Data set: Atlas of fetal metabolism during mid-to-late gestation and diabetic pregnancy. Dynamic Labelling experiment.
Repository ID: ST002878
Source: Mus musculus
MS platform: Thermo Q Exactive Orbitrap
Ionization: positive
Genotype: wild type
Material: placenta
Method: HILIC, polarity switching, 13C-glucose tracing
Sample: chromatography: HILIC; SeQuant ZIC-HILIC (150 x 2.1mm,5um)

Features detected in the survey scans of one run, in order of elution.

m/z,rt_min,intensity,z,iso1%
352.9202,12.70,4.9e3,-,-
238.1793,12.70,4.0e3,-,-
194.0978,12.70,4.0e3,-,-
318.9377,12.70,3.8e3,-,-
366.0396,12.75,6.2e4,-,-
304.0653,12.75,5.9e4,-,-
206.1515,12.75,4.5e4,2,19
388.0212,12.75,4.4e4,-,-
286.0548,12.75,2.3e4,-,-
133.1010,12.80,3.7e3,-,-
95.0607,12.86,5.8e4,1,10
129.1273,12.86,3.9e3,-,-
113.1184,12.86,3.5e3,-,-
206.0666,12.86,3.5e3,-,-
185.0683,12.91,7.0e4,-,-
399.1554,12.91,6.3e4,1,13
212.1049,12.91,5.4e4,-,-
147.1186,12.91,4.7e4,-,-
207.0502,12.91,4.0e4,-,-
213.0938,12.91,3.7e4,-,-
147.1174,12.91,3.6e4,-,-
130.0912,12.91,3.0e4,-,-
315.1995,12.91,2.9e4,-,-
337.1813,12.91,1.7e4,-,-
147.1204,12.91,1.6e4,-,-
252.0480,12.91,1.6e4,-,-
152.0678,12.91,1.5e4,-,-
293.2173,12.91,1.4e4,-,-
212.0779,12.91,1.3e4,-,-
363.0453,12.91,1.3e4,-,-
505.1193,12.91,1.2e4,-,-
147.1029,12.91,1.2e4,-,-
112.1082,12.91,1.1e4,-,-
169.0865,12.91,1.1e4,-,-
501.1031,12.91,9.0e3,-,-
212.1274,12.91,8.3e3,-,-
212.1143,12.91,7.4e3,-,-
140.1068,12.91,5.9e3,-,-
194.0796,12.91,5.4e3,-,-
130.0787,12.91,5.2e3,-,-
198.1234,12.91,4.4e3,-,-
369.0225,12.91,4.3e3,-,-
133.0857,12.91,3.9e3,-,-
223.1684,12.91,3.1e3,-,-
184.0899,12.97,6.4e4,1,7
402.1633,12.97,6.1e4,1,15
148.1096,12.97,5.9e4,-,-
112.0758,12.97,3.5e4,-,-
311.0343,12.97,3.2e4,-,-
101.1076,12.97,3.2e4,-,-
465.1269,12.97,3.1e4,-,-
423.1814,12.97,2.7e4,-,-
212.0810,12.97,2.5e4,-,-
479.1219,12.97,2.2e4,-,-
567.2425,12.97,2.2e4,-,-
131.0831,12.97,1.9e4,-,-
385.0273,12.97,1.6e4,-,-
289.0526,12.97,1.5e4,-,-
603.2316,12.97,1.5e4,-,-
570.2502,12.97,1.3e4,-,-
307.0503,12.97,1.3e4,-,-
695.3352,12.97,1.3e4,-,-
375.1369,12.97,1.3e4,-,-
189.0812,12.97,1.3e4,-,-
207.0918,12.97,1.2e4,-,-
144.9928,12.97,1.2e4,-,-
111.0918,12.97,1.1e4,-,-
413.1629,12.97,9.5e3,-,-
633.2131,12.97,9.3e3,-,-
202.6467,12.97,8.8e3,-,-
435.1451,12.97,8.8e3,-,-
170.0915,12.97,8.3e3,-,-
443.1449,12.97,8.3e3,-,-
285.0686,12.97,7.9e3,-,-
212.0611,12.97,7.7e3,-,-
273.0678,12.97,7.6e3,-,-
380.1187,12.97,7.2e3,-,-
269.0655,12.97,6.3e3,-,-
415.1289,12.97,6.1e3,-,-
389.0114,12.97,5.3e3,-,-
145.0970,12.97,5.1e3,-,-
199.1436,12.97,5.1e3,-,-
156.1381,12.97,5.0e3,-,-
557.0984,12.97,4.1e3,-,-
195.1376,12.97,3.9e3,-,-
160.9666,12.97,3.9e3,-,-
232.1172,12.97,3.3e3,-,-
151.0848,12.97,3.2e3,-,-
235.0799,13.02,5.2e4,1,14
214.6464,13.02,2.1e4,2,27
251.0539,13.02,1.8e4,-,-
445.1633,13.02,1.5e4,-,-
229.0736,13.02,1.1e4,-,-
424.1451,13.02,8.6e3,-,-
553.1139,13.02,7.6e3,-,-
353.0058,13.02,5.1e3,-,-
85.0651,13.02,5.0e3,-,-
192.0732,13.02,4.9e3,-,-
522.1221,13.02,4.3e3,-,-
481.0143,13.02,3.2e3,-,-
297.0400,13.08,3.8e4,-,-
128.0705,13.08,3.3e4,-,-
403.0039,13.08,1.6e4,-,-
247.0425,13.08,1.5e4,-,-
333.0164,13.08,9.4e3,-,-
425.0194,13.08,8.7e3,-,-
502.9964,13.08,8.1e3,-,-
571.0905,13.08,6.6e3,-,-
280.0957,13.08,4.9e3,-,-
126.0545,13.08,4.8e3,-,-
232.0399,13.08,4.3e3,-,-
130.1225,13.08,3.8e3,-,-
388.2526,13.08,3.7e3,-,-
464.1383,13.08,3.3e3,-,-
337.0322,13.13,2.6e4,-,-
354.9982,13.13,8.8e3,-,-
234.0888,13.13,5.1e3,-,-
203.1497,13.13,4.3e3,-,-
442.9958,13.19,5.4e3,-,-
508.9681,13.19,3.5e3,-,-
137.0246,13.19,3.4e3,-,-
99.0919,13.30,7.1e3,-,-
421.1718,13.30,4.5e3,-,-
394.9903,13.30,3.7e3,-,-
253.1789,13.30,2.8e3,-,-
369.2483,13.35,1.4e4,-,-
180.9036,13.35,5.5e3,-,-
193.1583,13.35,4.0e3,-,-
264.8884,13.35,3.8e3,-,-
136.1119,13.35,3.2e3,-,-
262.1430,13.35,3.1e3,-,-
234.9171,13.41,5.0e4,-,-
175.1090,13.41,2.8e4,-,-
185.1280,13.41,1.4e4,-,-
175.1070,13.41,1.3e4,-,-
174.1235,13.41,1.1e4,-,-
118.0685,13.41,4.9e3,-,-
153.1019,13.41,3.9e3,-,-
212.0627,13.41,3.1e3,-,-
124.0967,13.41,3.0e3,-,-
112.0871,13.46,7.6e4,-,-
144.9272,13.46,6.0e4,-,-
179.1280,13.46,5.3e4,2,23
357.2483,13.46,4.7e4,1,19
186.9116,13.46,2.8e4,-,-
260.1710,13.46,9.9e3,-,-
215.0763,13.46,7.4e3,-,-
266.8960,13.46,7.1e3,-,-
213.6385,13.46,6.1e3,-,-
242.8777,13.46,3.6e3,-,-
110.0966,13.46,3.3e3,-,-
175.1266,13.51,5.6e4,-,-
175.1248,13.51,4.0e4,-,-
112.1162,13.51,9.8e3,-,-
154.0440,13.51,6.6e3,-,-
180.0736,13.51,6.4e3,-,-
184.9194,13.51,5.8e3,-,-
253.0956,13.51,5.0e3,-,-
191.1636,13.51,3.5e3,-,-
228.0058,13.51,3.4e3,-,-
208.9386,13.51,2.9e3,-,-
386.2053,13.57,6.6e4,1,16
219.0821,13.57,6.5e4,1,8
130.0973,13.57,6.4e4,1,8
274.9094,13.57,3.2e4,-,-
157.1081,13.57,2.7e4,-,-
178.1287,13.57,2.4e4,1,17
219.1081,13.57,2.0e4,-,-
179.0896,13.57,1.8e4,-,-
70.0650,13.57,1.5e4,-,-
259.0746,13.57,9.9e3,-,-
250.8912,13.57,9.7e3,-,-
241.0638,13.57,9.3e3,-,-
213.0742,13.57,7.3e3,-,-
325.0457,13.57,7.2e3,-,-
235.0561,13.57,7.0e3,-,-
243.1572,13.57,5.5e3,-,-
160.9011,13.57,4.8e3,-,-
402.0141,13.57,3.9e3,-,-
93.0701,13.57,3.8e3,-,-
128.0817,13.57,3.7e3,-,-
74.0234,13.57,3.6e3,-,-
141.0656,13.57,3.5e3,-,-
156.1492,13.57,3.5e3,-,-
149.0261,13.57,3.5e3,-,-
225.1227,13.57,3.5e3,-,-
452.3197,13.57,3.5e3,-,-
178.0348,13.57,3.4e3,-,-
226.9037,13.63,1.7e4,-,-
114.1026,13.63,1.1e4,-,-
124.9374,13.63,4.2e3,-,-
165.0906,13.63,3.3e3,-,-
72.0813,13.68,2.0e4,-,-
340.8809,13.68,1.4e4,-,-
292.0345,13.68,4.6e3,-,-
376.0163,13.68,4.2e3,-,-
129.1272,13.68,3.9e3,-,-
112.1084,13.73,1.0e4,-,-
292.8752,13.73,6.0e3,-,-
104.0945,13.73,5.5e3,-,-
369.0219,13.73,3.5e3,-,-
398.8388,13.73,3.3e3,-,-
332.8674,13.79,5.7e3,-,-
344.2266,13.79,4.3e3,-,-
447.3450,13.79,2.8e3,-,-
318.8990,13.84,4.2e3,-,-
104.0221,13.84,4.2e3,-,-
212.0749,13.84,4.1e3,-,-
279.1004,13.84,3.8e3,-,-
423.9596,13.84,3.4e3,-,-
81.0451,13.84,3.1e3,-,-
362.0219,13.90,7.6e3,-,-
278.9144,13.90,5.2e3,-,-
110.1047,13.90,3.9e3,-,-
104.1100,13.95,7.7e4,-,-
104.1119,13.95,3.2e4,-,-
72.0813,13.95,2.4e4,-,-
104.1129,13.95,1.9e4,-,-
296.0507,13.95,1.5e4,-,-
151.6253,13.95,1.2e4,-,-
266.9138,13.95,7.6e3,-,-
388.2526,13.95,5.2e3,-,-
399.1431,13.95,4.3e3,-,-
72.0449,13.95,3.8e3,-,-
356.8545,13.95,3.8e3,-,-
98.9844,13.95,3.7e3,-,-
339.3438,13.95,3.3e3,-,-
366.8701,13.95,3.2e3,-,-
182.0842,13.95,3.1e3,-,-
102.1282,13.95,2.7e3,-,-
294.2053,13.95,2.2e3,-,-
104.1162,14.01,9.9e3,-,-
104.0968,14.01,7.5e3,-,-
536.1632,14.01,6.2e3,-,-
202.8853,14.01,4.2e3,-,-
406.2206,14.01,3.7e3,-,-
445.1183,14.01,3.6e3,-,-
124.0392,14.06,6.2e3,-,-
178.9856,14.06,3.8e3,-,-
502.8032,14.06,3.7e3,-,-
250.9992,14.06,2.2e3,-,-
476.8502,14.12,4.1e3,-,-
124.0967,14.12,3.6e3,-,-
162.0758,14.12,3.4e3,-,-
230.9159,14.17,4.8e3,-,-
151.0863,14.23,3.0e3,-,-
95.0607,14.28,5.8e4,-,-
112.1085,14.28,9.7e3,-,-
130.0320,14.28,2.6e3,-,-
290.8831,14.34,6.4e3,-,-
146.9253,14.34,5.1e3,-,-
113.1185,14.34,2.8e3,-,-
164.9202,14.40,5.7e3,-,-
214.9835,14.40,2.6e3,-,-
244.1900,14.40,2.5e3,-,-
168.1016,14.40,2.4e3,-,-
404.1736,14.45,2.2e4,1,21
123.5942,14.45,8.3e3,-,-
212.0765,14.45,6.6e3,-,-
166.1071,14.45,6.6e3,-,-
268.1621,14.45,5.8e3,-,-
247.1778,14.45,5.8e3,-,-
178.0351,14.45,3.3e3,-,-
398.8732,14.45,3.3e3,-,-
194.1365,14.45,3.0e3,-,-
229.1538,14.45,2.9e3,-,-
185.9900,14.45,2.9e3,-,-
252.1436,14.45,2.8e3,-,-
271.2256,14.45,2.8e3,-,-
246.9210,14.45,2.8e3,-,-
144.1129,14.51,6.3e4,1,7
211.1162,14.51,3.0e4,-,-
400.2214,14.51,2.3e4,-,-
172.1076,14.51,1.6e4,-,-
233.0974,14.51,9.3e3,-,-
380.8730,14.51,6.5e3,-,-
134.1173,14.51,6.1e3,-,-
304.8986,14.51,5.5e3,-,-
233.1237,14.51,5.4e3,-,-
158.0961,14.51,4.4e3,-,-
215.1384,14.51,4.4e3,-,-
234.0888,14.51,4.3e3,-,-
204.9222,14.51,4.2e3,-,-
85.0652,14.51,3.9e3,-,-
199.1435,14.51,3.5e3,-,-
143.0701,14.51,3.4e3,-,-
422.8371,14.51,3.3e3,-,-
103.0868,14.51,3.1e3,-,-
197.1167,14.51,3.0e3,-,-
214.1792,14.51,3.0e3,-,-
142.0261,14.51,2.9e3,-,-
115.0867,14.51,2.6e3,-,-
190.1313,14.56,3.7e4,-,-
168.9457,14.56,3.0e4,-,-
257.1794,14.56,2.4e4,-,-
252.0244,14.56,1.6e4,-,-
189.1272,14.56,1.5e4,-,-
234.1329,14.56,9.4e3,-,-
254.1694,14.56,8.3e3,-,-
189.1231,14.56,7.4e3,-,-
194.0774,14.56,4.8e3,-,-
208.9339,14.56,4.0e3,-,-
186.2213,14.56,3.8e3,-,-
242.8777,14.56,3.6e3,-,-
199.0958,14.56,3.2e3,-,-
191.1636,14.56,3.1e3,-,-
189.1585,14.56,3.0e3,-,-
224.8805,14.56,2.8e3,-,-
138.0911,14.56,2.8e3,-,-
202.1067,14.56,2.6e3,-,-
130.1224,14.56,2.5e3,-,-
233.1489,14.62,1.2e4,-,-
126.1025,14.62,5.5e3,-,-
382.8444,14.62,3.5e3,-,-
131.1177,14.62,3.4e3,-,-
300.8841,14.62,3.3e3,-,-
249.1844,14.62,3.2e3,-,-
225.1841,14.62,2.7e3,-,-
156.1493,14.62,2.5e3,-,-
265.1108,14.67,7.2e3,-,-
317.9959,14.67,7.2e3,-,-
357.9882,14.67,5.6e3,-,-
122.0713,14.67,4.8e3,-,-
140.1068,14.67,3.9e3,-,-
382.8754,14.67,3.5e3,-,-
240.1700,14.67,3.2e3,-,-
137.0707,14.67,2.5e3,-,-
156.1097,14.67,2.4e3,-,-
452.3198,14.73,3.2e3,-,-
255.0682,14.73,2.7e3,-,-
240.9178,14.73,2.7e3,-,-
112.1083,14.78,8.0e3,-,-
184.8885,14.78,5.8e3,-,-
154.1223,14.78,2.7e3,-,-
544.8032,14.78,2.7e3,-,-
102.1279,14.78,2.4e3,-,-
202.9333,14.84,4.4e3,-,-
338.9070,14.84,3.4e3,-,-
143.1176,14.84,3.4e3,-,-
228.0059,14.84,3.2e3,-,-
81.0452,14.84,3.2e3,-,-
376.8996,14.84,3.1e3,-,-
216.0945,14.84,2.9e3,-,-
149.0959,14.84,2.5e3,-,-
252.6642,14.89,5.5e3,-,-
124.0968,14.89,3.2e3,-,-
200.1278,14.89,3.0e3,-,-
466.8271,14.89,3.0e3,-,-
199.1323,14.89,2.5e3,-,-
137.0247,14.95,4.4e3,-,-
502.8028,14.95,3.3e3,-,-
206.0665,14.95,3.0e3,-,-
208.9386,14.95,2.6e3,-,-
192.1226,15.00,4.8e3,-,-
163.1155,15.00,4.2e3,-,-
212.0612,15.00,4.1e3,-,-
147.0761,15.00,3.4e3,-,-
344.2265,15.00,3.0e3,-,-
392.2861,15.00,2.9e3,-,-
166.0859,15.00,2.7e3,-,-
152.0704,15.00,2.7e3,-,-
396.9145,15.00,2.6e3,-,-
112.1174,15.00,2.5e3,-,-
336.1792,15.00,2.4e3,-,-
120.0236,15.06,7.1e4,-,-
132.1017,15.06,5.9e3,-,-
174.9846,15.06,3.0e3,-,-
162.0758,15.06,2.5e3,-,-
149.1322,15.06,2.5e3,-,-
244.9320,15.12,7.5e3,-,-
164.1279,15.12,4.9e3,-,-
171.1011,15.12,3.6e3,-,-
212.0702,15.12,2.8e3,-,-
160.9012,15.12,2.6e3,-,-
136.1119,15.17,2.4e3,-,-
175.1477,15.17,2.2e3,-,-
184.0966,15.28,2.9e3,-,-
292.8753,15.28,2.8e3,-,-
114.1188,15.28,2.8e3,-,-
261.1589,15.28,2.6e3,-,-
212.0766,15.34,8.7e3,-,-
140.9588,15.34,4.5e3,-,-
96.0892,15.34,3.2e3,-,-
138.0660,15.34,3.2e3,-,-
98.9844,15.40,2.6e3,-,-
172.1692,15.45,3.1e3,-,-
213.0356,15.45,2.5e3,-,-
101.0712,15.51,3.0e3,-,-
152.0703,15.51,3.0e3,-,-
214.9835,15.51,2.9e3,-,-
182.1172,15.51,2.6e3,-,-
112.1082,15.62,6.8e3,-,-
111.0918,15.62,2.7e3,-,-
130.1225,15.62,2.7e3,-,-
354.9091,15.67,3.6e3,-,-
271.2257,15.67,3.0e3,-,-
229.1430,15.67,3.0e3,-,-
291.1694,15.67,2.4e3,-,-
212.0768,15.73,7.0e3,-,-
212.1638,15.73,3.8e3,-,-
